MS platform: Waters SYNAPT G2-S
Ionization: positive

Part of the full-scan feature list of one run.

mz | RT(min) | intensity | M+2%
182.836 | 12.55 | 1.5e3 | -
115.817 | 12.55 | 1.5e3 | -
182.689 | 12.55 | 1.5e3 | -
115.873 | 12.55 | 1.5e3 | -
182.565 | 12.55 | 1.4e3 | -
182.140 | 12.55 | 1.2e3 | -
115.908 | 12.55 | 1.2e3 | -
182.553 | 12.55 | 1.1e3 | -
182.580 | 12.55 | 1.1e3 | -
182.893 | 12.55 | 1.1e3 | -
182.124 | 12.55 | 9.6e2 | -
115.913 | 12.55 | 9.3e2 | -
115.994 | 12.55 | 9.1e2 | -
115.975 | 12.55 | 8.5e2 | -
115.586 | 12.55 | 8.2e2 | -
115.943 | 12.55 | 7.6e2 | -
182.052 | 12.55 | 6.3e2 | -
118.386 | 12.55 | 5.9e2 | -
116.763 | 12.55 | 5.8e2 | -
182.487 | 12.55 | 5.8e2 | -
118.448 | 12.55 | 5.5e2 | -
115.767 | 12.57 | 2.9e3 | -
182.733 | 12.57 | 2.4e3 | -
115.723 | 12.57 | 2.2e3 | -
115.714 | 12.57 | 2.1e3 | -
115.788 | 12.57 | 1.7e3 | -
115.298 | 12.57 | 1.7e3 | -
115.835 | 12.57 | 1.6e3 | -
115.863 | 12.57 | 1.6e3 | -
182.610 | 12.57 | 1.4e3 | -
182.827 | 12.57 | 1.3e3 | -
182.780 | 12.57 | 1.1e3 | -
118.277 | 12.57 | 9.6e2 | -
115.311 | 12.57 | 9.4e2 | -
182.935 | 12.57 | 8.6e2 | -
115.175 | 12.57 | 8.1e2 | -
182.603 | 12.57 | 7.1e2 | -
118.333 | 12.57 | 6.6e2 | -
115.591 | 12.57 | 6.3e2 | -
115.521 | 12.57 | 6.3e2 | -
